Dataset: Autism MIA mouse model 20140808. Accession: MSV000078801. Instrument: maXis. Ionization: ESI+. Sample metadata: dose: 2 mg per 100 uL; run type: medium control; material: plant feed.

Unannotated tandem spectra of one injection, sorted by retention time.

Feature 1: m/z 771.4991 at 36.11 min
138.0953 58
164.0099 66
177.1121 63
184.0730 100
194.9991 55
217.1325 66
246.1390 72
283.0284 79
315.2024 67
333.7155 82
337.2127 54
361.9610 63
405.1581 55
508.4264 58
508.8201 54
509.3570 55
511.3633 69
562.0242 82

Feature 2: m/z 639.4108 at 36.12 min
121.0256 3
213.1126 3
231.1438 3
244.1304 4
271.1469 3
287.1375 3
312.1904 3
312.8620 4
344.2321 3
360.9589 4
371.1570 3
391.1924 6
403.8460 3
465.2531 3
569.3469 3
580.1517 3
635.7394 4
639.4069 100

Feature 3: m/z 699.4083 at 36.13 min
204.0959 12
226.9477 13
292.7289 12
301.0909 12
301.1419 14
350.1989 12
371.1559 14
372.1609 14
395.3140 13
408.3712 14
439.3418 100
439.4140 16
440.3423 36
449.2285 12
697.3816 21
697.4282 19
697.6523 12
699.4019 29

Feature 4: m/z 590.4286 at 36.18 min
173.1167 64
177.1173 89
221.1987 75
259.1053 77
272.1353 61
332.2201 59
379.2744 80
409.2719 100
410.7459 69
458.8401 61
466.2360 67
478.4037 82
508.2906 66
526.2759 64
529.2870 67
555.3249 71
572.4643 62
587.2875 59

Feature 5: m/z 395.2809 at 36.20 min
82.0789 82
119.0904 62
122.1068 46
152.9938 65
184.0746 56
263.1197 54
264.2727 51
279.7643 46
317.3177 51
321.3339 79
334.2027 58
338.3643 68
345.2701 67
353.1682 60
357.1469 50
379.7164 51
393.2093 100
393.2352 68

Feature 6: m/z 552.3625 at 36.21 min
106.1055 18
111.0775 22
171.0635 20
184.0746 19
270.2784 22
271.2668 17
307.2628 61
307.2970 23
308.2600 17
313.2898 26
332.3074 19
371.1764 17
407.2548 23
455.2942 17
471.1926 18
498.6026 17
550.5167 87
552.3571 100

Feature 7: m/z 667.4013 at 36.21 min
177.1122 17
194.1251 17
220.1470 15
224.0537 14
232.1277 14
249.1689 14
285.0150 13
288.1767 17
309.9385 18
353.2280 19
371.1605 100
372.1621 26
372.2020 14
374.1702 15
439.3684 18
487.3174 14
492.7177 23
512.3258 14

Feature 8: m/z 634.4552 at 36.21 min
101.0994 26
117.0868 26
206.1355 24
237.0720 27
247.2168 37
261.1457 25
265.1658 27
282.8834 25
292.2358 25
304.3162 35
317.2079 30
341.2073 100
376.2054 26
408.7614 28
426.8640 29
498.0254 26
513.5691 27
634.4484 44

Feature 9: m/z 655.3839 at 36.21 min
133.0861 40
221.1042 37
260.1560 49
268.1865 40
279.2256 37
296.8548 50
300.8979 38
357.1450 55
375.1580 38
441.0293 56
444.7797 53
452.2733 38
498.7980 44
567.1142 49
596.7927 47
605.3945 38
634.4366 56
655.3860 100

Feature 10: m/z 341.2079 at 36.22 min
80.0784 10
97.0608 5
97.0843 9
127.0280 4
173.8871 8
186.1068 9
203.0460 5
213.1534 6
233.1258 3
253.2260 6
258.8111 12
285.1359 7
301.1413 16
302.1417 8
338.2655 11
339.2723 11
341.2077 100

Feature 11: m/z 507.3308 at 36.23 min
148.0453 10
161.0610 10
249.7313 11
256.2003 15
264.2630 10
341.3159 10
371.1621 14
372.8951 9
401.0453 11
416.4131 9
439.1398 11
443.1412 12
461.2618 14
504.0892 10
504.3542 10
505.3533 15
505.4611 10
507.3290 100

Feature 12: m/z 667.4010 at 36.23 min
101.0576 12
101.0794 15
153.0947 11
168.0772 11
198.1389 13
238.1543 10
297.2279 10
327.8736 13
351.1117 10
357.1564 12
371.1606 100
372.1660 54
373.1580 15
419.7560 12
495.4411 11
660.0853 12
664.4500 11
667.3934 16

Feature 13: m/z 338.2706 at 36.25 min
99.0836 12
126.1261 11
132.0897 15
138.0649 11
144.8680 14
167.1115 13
177.1306 14
223.1702 13
237.1055 12
238.1786 13
238.2185 10
245.1009 11
262.2394 12
296.2549 12
318.2605 16
324.1242 13
335.2286 16
338.2676 100

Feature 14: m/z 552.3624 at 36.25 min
94.0781 11
152.1093 14
184.0734 16
214.1533 12
227.1395 12
227.2024 16
255.8882 12
257.2517 12
270.2817 28
298.3534 12
301.1530 12
307.2678 20
394.7882 13
422.8174 15
453.7207 13
504.8348 11
550.5132 48
552.3599 100

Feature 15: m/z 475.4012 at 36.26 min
87.9445 23
121.0171 33
123.1109 23
137.0076 46
155.9999 25
157.0325 30
172.0167 25
172.1185 28
177.9999 25
205.1086 25
221.2076 25
239.1034 29
320.2008 30
341.2040 51
372.1615 25
434.4043 24
473.3517 25
475.3995 100

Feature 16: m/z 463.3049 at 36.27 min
111.0480 42
136.9361 51
155.0053 36
181.0539 40
210.1324 35
231.0682 43
240.9554 34
293.1748 47
353.0633 34
378.0940 42
378.2139 34
393.0592 45
397.1788 38
423.3002 51
435.1591 60
461.2804 46
461.3359 100
463.2997 94

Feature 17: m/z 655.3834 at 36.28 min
106.0010 22
132.9850 23
136.1134 21
178.9778 23
265.2693 21
297.1728 28
308.2179 30
312.6966 26
341.2064 28
341.2936 22
355.1480 41
357.1478 100
360.1317 24
361.2234 23
498.3047 27
575.3280 24
583.3947 21
655.3786 67

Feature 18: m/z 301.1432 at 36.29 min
107.0850 19
141.0938 26
145.1004 15
154.1473 18
174.1389 16
244.2206 17
247.3075 14
257.1976 17
263.2244 16
276.2721 14
280.2314 17
280.3467 17
281.2413 24
282.8767 16
288.1193 16
299.0548 17
299.1971 48
301.1407 100

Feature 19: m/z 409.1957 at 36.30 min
124.9962 17
130.1607 24
132.0966 21
184.0716 25
186.0769 17
188.1145 23
226.9478 17
247.2055 21
263.9753 17
264.2662 53
266.2032 19
341.2029 100
350.1730 19
366.7484 17
367.0837 20
371.1560 33
374.2443 18
407.3270 26

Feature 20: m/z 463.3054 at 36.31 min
163.0206 16
175.1088 15
186.0850 23
199.1031 26
216.9567 19
242.1642 16
242.2787 15
293.2805 17
356.0746 16
389.1496 15
395.2499 15
404.2899 21
420.3143 17
433.2156 15
443.2038 15
460.3300 19
461.3744 16
463.3033 100

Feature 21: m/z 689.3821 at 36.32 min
103.0748 35
105.1080 44
180.1025 41
289.9723 44
341.2057 58
341.3020 60
365.8196 41
375.1529 42
513.8033 36
554.9831 37
573.4025 35
621.1902 50
685.4384 37
687.3677 62
687.4117 100
687.4492 47
687.5763 36
689.3737 77

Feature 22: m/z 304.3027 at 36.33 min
121.0190 23
145.0956 23
153.0085 13
162.0190 24
169.1024 20
169.1205 7
205.0033 17
212.2371 16
256.9138 15
263.7361 21
276.1729 20
289.1904 20
300.1634 23
302.1473 18
304.2987 100

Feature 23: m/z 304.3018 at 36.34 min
116.0839 21
128.9473 23
133.0746 22
181.1397 16
212.2363 36
212.2629 14
248.0400 22
257.1722 23
268.1540 26
269.9744 16
276.1632 13
286.2824 20
289.1297 14
289.2718 22
301.8786 18
302.1551 15
302.2623 15
304.2974 100

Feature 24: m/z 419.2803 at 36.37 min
172.1187 25
184.0774 22
193.0818 23
268.9851 19
302.9023 22
319.2221 46
320.2296 23
353.2112 19
380.0349 23
385.2439 20
389.2125 26
399.3185 20
400.8183 19
416.3401 21
417.2293 18
417.2905 18
417.3425 33
419.2740 100

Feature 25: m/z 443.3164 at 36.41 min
119.0840 13
123.0424 53
124.0452 17
128.9542 14
137.0643 18
144.9903 17
166.0592 20
188.1038 25
189.0051 14
300.8877 15
313.1649 19
349.7677 19
372.1774 15
426.8724 12
441.2768 18
441.3722 14
441.7650 14
443.3158 100

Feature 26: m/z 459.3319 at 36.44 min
104.1092 31
135.1152 21
156.0820 20
222.9060 20
249.1846 26
269.1906 18
308.1727 32
316.8643 21
332.2711 18
336.2055 20
337.1653 26
339.2100 18
373.1524 20
415.1679 24
419.1938 18
439.3309 26
456.3515 20
459.3282 100

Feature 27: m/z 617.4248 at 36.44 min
111.1152 32
131.0654 26
146.0964 28
214.1476 32
217.1091 28
226.7981 29
283.0574 24
298.2987 26
300.8806 25
319.2220 100
320.2276 37
372.1618 26
387.1316 27
404.2407 26
509.3319 30
596.2923 25
614.7480 24
617.4261 26

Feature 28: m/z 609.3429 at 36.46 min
158.1237 10
208.1335 12
222.1435 10
228.1390 13
257.2455 13
282.2849 11
311.2986 13
319.2302 12
350.0465 11
357.0774 11
371.2224 10
417.1358 12
444.9517 11
489.8566 11
507.3722 11
592.5132 13
607.3840 13
609.3400 100

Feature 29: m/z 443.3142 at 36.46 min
123.0448 24
140.1410 9
179.1828 14
182.0509 21
226.9748 11
280.9099 12
327.1860 6
340.3318 6
353.1494 14
357.1939 16
362.8130 10
363.1010 10
372.1733 13
376.8268 14
427.3613 14
441.2632 6
441.3050 16
443.3123 100

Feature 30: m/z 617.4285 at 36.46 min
144.0816 38
177.1143 40
235.9738 40
249.1061 29
265.2727 31
274.0946 34
275.1658 31
289.1330 33
292.2290 31
319.2245 100
320.2377 54
353.2130 37
438.3184 39
485.3329 32
491.3017 33
494.2995 33
573.0645 34
614.3683 31

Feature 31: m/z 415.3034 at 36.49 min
120.0953 36
186.0960 35
222.9061 21
278.2428 28
300.8842 21
315.2026 29
319.2299 56
347.1835 30
371.1632 26
372.1236 28
372.1616 30
373.1718 17
382.4110 33
398.4367 25
399.8433 35
400.2849 19
413.2752 98
415.3019 100

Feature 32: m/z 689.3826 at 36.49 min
113.1307 80
158.0938 91
175.1352 70
191.1358 70
200.1233 82
282.8467 96
341.2099 99
371.1672 78
403.9662 100
453.2722 71
504.3215 76
504.4556 82
579.3668 64
642.8659 71
680.4294 79
685.4227 80
686.4448 67
687.5531 71

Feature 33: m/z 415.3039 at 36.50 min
141.0513 16
142.0665 16
175.0720 14
184.0719 15
199.0751 15
202.0354 15
300.8806 16
319.2303 13
322.8616 17
334.1700 24
361.2236 16
371.1720 12
373.1562 16
373.2254 15
390.2372 13
413.2676 19
413.3849 19
415.3074 100

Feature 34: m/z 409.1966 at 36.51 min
109.0991 15
136.8361 21
156.9803 16
184.0743 41
185.1366 19
216.1460 24
267.1126 22
313.1366 19
341.1138 17
341.2028 100
342.2012 18
349.2729 16
363.3019 14
371.1613 21
372.1618 22
376.4060 17
389.2242 18
407.2066 15

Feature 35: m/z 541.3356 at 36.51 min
159.1132 53
173.1195 44
237.2006 36
239.0729 38
270.2816 43
273.1175 30
283.2624 33
311.2986 28
341.1615 35
341.2038 65
426.8228 28
458.4614 29
470.3985 35
522.4596 28
528.3681 34
536.1044 48
538.3541 31
541.3347 100

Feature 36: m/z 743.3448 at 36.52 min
103.0808 70
141.0513 53
191.1245 100
201.1290 75
254.2683 76
331.7637 77
334.3845 69
341.2096 53
383.7462 58
416.4049 53
445.2496 75
463.5389 64
473.3364 76
481.3450 84
552.5026 53
592.3115 54
739.3339 57
741.5085 77

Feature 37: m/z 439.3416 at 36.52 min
149.1315 28
205.0518 33
216.1606 32
240.9093 25
243.1898 22
264.2921 18
297.1113 18
343.2108 21
363.2943 18
364.1060 24
371.1596 100
372.1523 23
373.1409 18
375.9971 20
389.1614 18
390.1783 22
421.3793 22
437.2381 36

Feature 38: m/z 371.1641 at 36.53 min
133.0999 14
145.9498 15
147.1164 12
162.1356 15
175.1510 12
198.0886 17
199.2239 14
208.1652 15
220.1176 15
226.9090 14
243.0092 13
319.1024 12
368.1898 18
368.4212 27
369.2324 16
369.3280 12
369.4250 16
371.1611 100

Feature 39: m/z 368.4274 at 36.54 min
74.9105 59
93.0681 66
135.1176 57
147.1141 95
202.1175 60
207.2135 69
208.2140 78
299.0825 64
302.8781 69
334.7885 66
335.2981 57
339.1661 71
345.2627 100
347.7285 78
351.1565 60
366.1929 57
366.2346 90
366.3145 52

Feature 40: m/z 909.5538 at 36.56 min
103.0789 34
209.1334 35
259.1760 40
268.2712 33
271.1784 38
283.0192 100
286.9894 31
294.2010 38
317.0592 32
341.2242 34
359.7623 33
369.8633 29
402.1733 31
614.1566 35
626.5062 28
650.4120 30
895.9705 31
909.5441 52

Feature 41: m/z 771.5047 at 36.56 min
117.0890 45
131.1065 52
141.0585 64
187.1502 42
195.0002 100
204.0856 42
231.1501 47
249.1470 41
251.1572 41
313.1790 49
366.1509 41
371.1727 41
409.9164 51
421.2243 40
461.1442 41
520.0622 42
658.7166 41
710.0319 50

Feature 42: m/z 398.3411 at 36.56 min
176.1500 77
184.0701 94
215.0130 81
228.1420 79
258.1428 67
264.2828 73
265.2728 81
283.2516 69
331.2171 60
341.2131 87
357.1449 81
358.1608 75
359.1627 54
380.3175 67
385.2556 73
394.3501 77
395.2741 92
396.4462 100

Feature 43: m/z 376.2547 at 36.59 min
161.1342 55
228.1360 29
240.9217 71
262.9036 33
263.9915 15
285.2367 38
311.2144 29
330.8913 30
332.1915 49
355.2195 24
369.9972 6
372.9950 11
373.1602 44
374.1675 39
374.2368 35
374.3637 7
374.3907 34
376.2509 100

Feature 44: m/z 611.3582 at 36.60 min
121.0738 23
244.1679 21
249.0560 25
255.1540 19
259.1696 20
318.2254 28
336.8368 22
413.6618 19
456.9254 28
477.1869 19
487.2673 25
571.3519 21
590.0677 26
591.5229 23
608.8889 21
609.3351 100
609.7148 25
611.3540 51

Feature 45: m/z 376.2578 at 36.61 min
149.0198 57
157.0651 62
191.1768 69
240.9186 16
249.1093 51
331.1736 41
337.2166 44
371.4294 59
374.2444 79
376.2585 100

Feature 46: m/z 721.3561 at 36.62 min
176.9853 21
184.0767 23
275.2815 24
283.0220 54
333.2038 22
371.1590 100
373.1541 23
373.1873 20
409.1880 24
439.3485 22
461.3237 43
462.3252 31
470.3169 21
479.3591 24
658.7415 21
719.3351 59
719.5038 47
721.3591 53

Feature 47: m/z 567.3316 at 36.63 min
188.0874 52
308.9101 46
309.2780 48
322.8654 58
361.3033 53
373.1834 51
391.2519 56
425.7514 66
430.9256 46
460.8283 48
482.3190 53
506.8127 63
538.3545 48
562.7371 50
564.7913 57
565.3209 54
565.5337 46
567.3307 100

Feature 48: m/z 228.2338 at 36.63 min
129.9703 20
159.1075 21
166.9395 13
170.0116 15
170.0791 16
183.0911 16
185.1124 4
189.2266 14
192.0249 20
197.1070 16
198.1111 11
211.0881 14
212.0805 9
212.1326 14
226.1547 18
226.1846 19
228.2312 100

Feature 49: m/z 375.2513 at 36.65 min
140.8507 11
148.9301 10
179.1084 13
214.1507 12
222.9121 11
229.2851 9
240.9249 10
242.9202 12
296.2619 9
331.1774 17
332.2061 10
335.1927 12
355.1522 10
371.1613 10
372.1659 10
373.1546 24
373.2142 15
375.2508 100

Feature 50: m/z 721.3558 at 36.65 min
213.1158 31
228.8126 29
235.1803 30
259.8361 28
283.0186 46
297.1698 27
322.1903 37
349.8943 30
359.4230 27
371.1623 100
421.6900 35
438.5186 32
457.5295 30
461.3201 32
482.3015 27
564.2054 28
719.3490 62
721.3528 36

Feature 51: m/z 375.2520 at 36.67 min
222.9091 22
236.9098 19
238.0347 15
244.2643 17
285.2200 19
290.1554 17
349.8346 16
372.1728 22
372.2848 17
372.6878 8
373.0258 12
373.1219 16
373.1490 16
373.2217 12
373.2628 22
373.2900 17
373.4100 6
375.2477 100

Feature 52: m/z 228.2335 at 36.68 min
91.0643 24
92.0482 22
127.0146 20
158.9639 24
161.9659 16
167.9123 24
171.1077 23
181.8364 16
184.8040 14
185.1124 22
197.1073 47
199.1313 23
200.1768 17
221.1546 33
226.1365 15
226.1636 29
226.1875 20
228.2321 100

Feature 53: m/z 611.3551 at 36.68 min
247.8396 26
353.2692 27
406.4646 23
411.7547 29
465.2278 23
477.2130 23
496.4245 25
541.3253 27
542.3314 21
546.1537 31
546.7721 28
592.2343 24
608.1580 27
608.3444 24
609.3418 74
609.5566 23
609.7266 37
611.3546 100

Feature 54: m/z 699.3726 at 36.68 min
112.1218 38
133.0838 69
177.1202 41
233.1380 44
288.1937 38
302.1966 43
304.9516 38
306.1859 52
317.1796 44
371.1570 67
400.2571 46
410.9318 42
413.8763 50
425.2917 39
439.3359 100
468.7824 46
485.2981 43
697.4279 37

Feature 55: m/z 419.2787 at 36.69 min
75.0707 7
121.0935 5
126.0369 7
127.0370 6
155.0748 7
230.2468 7
236.1726 7
257.7084 6
274.1276 5
290.6875 6
293.1330 11
353.0449 5
366.2765 5
399.8403 6
405.0103 8
417.2618 6
417.3846 6
419.2757 100

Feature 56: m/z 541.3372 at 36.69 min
120.0517 18
125.1297 12
127.0594 13
145.0837 15
270.2817 14
283.2851 13
284.2601 14
297.2760 15
312.3066 13
336.0342 12
369.8289 12
374.1714 14
413.7832 13
427.9949 15
480.7956 14
503.5000 12
505.4522 12
541.3346 100

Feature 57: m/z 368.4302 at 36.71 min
109.0991 100
147.1272 62
174.1233 54
200.1571 50
215.1793 59
217.1925 48
218.9330 48
227.9949 45
247.2388 51
271.8470 83
309.9036 46
312.3242 72
318.0019 49
321.1272 52
324.3336 68
348.9758 46
352.3352 54
366.1357 57

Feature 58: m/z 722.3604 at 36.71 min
87.9557 31
191.1246 30
257.1308 30
283.0174 100
322.8760 31
337.2202 32
369.9054 38
371.1552 41
371.1809 36
372.0123 39
381.2373 35
382.9168 34
421.8532 32
426.5149 39
461.3225 41
462.3237 43
706.4696 35
719.4705 43

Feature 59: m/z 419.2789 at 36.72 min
147.9703 8
149.0222 6
169.2111 5
175.1457 6
280.9066 6
293.1337 5
294.1328 5
312.0887 6
329.2436 5
355.1407 6
357.1451 5
416.3887 6
417.1887 8
417.2171 5
417.2478 6
417.2889 6
417.7657 5
419.2788 100

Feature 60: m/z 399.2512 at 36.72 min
124.9985 24
165.0866 31
184.0713 46
203.1395 22
218.1537 21
262.2558 23
265.2708 21
265.9729 19
268.2419 21
308.2915 26
338.8584 26
350.3406 19
363.9429 26
367.1600 23
379.3174 20
381.6956 21
384.2568 23
399.2501 100

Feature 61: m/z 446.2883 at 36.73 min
123.1154 19
220.1648 21
234.0012 12
240.9216 19
242.9387 12
253.9830 11
277.1125 14
379.0966 12
381.2373 10
408.0419 14
413.3827 10
415.3139 12
419.1653 13
424.4348 12
443.3024 15
443.3322 14
444.2472 11
446.2905 100

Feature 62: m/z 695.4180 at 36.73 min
177.1148 28
180.1025 32
193.1426 29
197.1324 28
249.1721 37
303.1516 37
311.1863 28
311.8744 31
353.2130 33
386.2478 29
439.3521 46
504.3215 30
524.3253 36
596.6227 28
622.0485 30
691.4466 27
692.8268 28
695.4080 100

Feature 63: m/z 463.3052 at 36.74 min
75.9522 5
143.0332 8
155.0675 6
156.0832 6
180.1001 7
186.0821 6
188.0821 5
199.0950 9
202.0781 5
243.1281 5
262.9103 7
287.1448 5
338.1712 5
345.1743 5
356.8749 5
357.1493 5
460.2737 5
463.3039 100

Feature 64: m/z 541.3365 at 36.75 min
135.0899 10
198.9743 9
199.1455 12
255.2291 10
282.2753 9
283.2585 18
371.1730 12
372.1700 11
373.1682 10
385.0686 13
399.2354 9
472.3898 9
498.7809 10
523.4746 10
535.7045 9
539.2904 9
539.3428 9
541.3330 100

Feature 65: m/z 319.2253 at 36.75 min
131.0679 57
132.0831 77
133.0679 47
218.1187 74
220.1385 47
235.1255 57
238.2036 70
278.9435 32
303.2177 79
317.1621 100
317.2047 59

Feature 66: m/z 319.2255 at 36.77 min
105.0695 28
106.8507 3
133.1047 32
161.0890 25
168.0775 23
235.1318 39
279.2394 19
303.2283 32
316.3163 15
317.2297 24
319.2244 100

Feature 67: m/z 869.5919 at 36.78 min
215.1446 39
247.1735 41
249.1752 36
300.8812 41
430.2451 39
495.5526 37
498.3415 43
508.3682 39
573.3894 41
575.3104 40
579.3486 42
810.6039 36
848.0325 38
866.1121 37
867.0840 41
867.5936 68
867.6405 49
869.5857 100

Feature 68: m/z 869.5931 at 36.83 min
173.1143 27
184.0759 24
202.9780 36
226.0768 24
249.1649 22
261.1650 29
268.1833 28
288.1903 24
364.9644 25
382.8818 27
422.7524 33
436.3054 27
490.2530 23
514.8591 26
626.3917 23
627.4025 28
835.6873 22
869.5829 100

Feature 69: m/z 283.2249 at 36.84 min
107.0871 29
109.0971 35
145.1220 53
158.0437 66
172.0952 53
181.1531 41
242.2789 62
265.2858 40
280.8999 48
281.1633 59
283.2278 100

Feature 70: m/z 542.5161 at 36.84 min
128.9496 18
152.1022 23
214.1564 25
255.2304 25
256.2354 19
265.1530 20
283.2648 100
283.2985 29
283.3253 26
284.2695 21
291.2303 21
299.2580 18
302.3038 26
467.8312 22
529.3804 19
540.3467 26
540.8538 20
542.5101 87

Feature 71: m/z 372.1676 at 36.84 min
145.1005 18
177.1546 15
192.9547 22
198.9545 29
228.9960 16
231.0926 22
238.1912 17
302.0825 16
311.2390 26
330.2513 13
355.0771 18
357.3708 18
363.9847 13
365.7932 29
369.2133 18
369.4236 17
370.3455 14
372.1634 100

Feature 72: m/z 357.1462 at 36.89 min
100.0603 14
132.0900 17
169.1234 15
180.1134 16
182.9755 15
206.1187 12
313.2935 12
314.2996 13
328.8723 16
332.3187 17
338.3026 21
338.8677 12
340.9012 12
341.1657 15
354.4054 17
355.1526 12
355.4073 12
357.1454 100

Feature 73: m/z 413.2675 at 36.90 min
163.0107 36
175.1091 33
222.9093 37
265.1759 31
280.9069 31
282.1817 33
282.8771 41
322.8539 33
345.0968 31
366.8671 44
368.8698 33
369.1985 29
371.1673 32
372.3581 28
397.3262 29
398.8308 28
411.3879 36
413.2647 100

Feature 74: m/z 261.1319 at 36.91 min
131.1089 31
132.0968 25
184.0290 5
205.8218 21
216.1346 14
220.1001 20
259.1828 18
261.1302 100
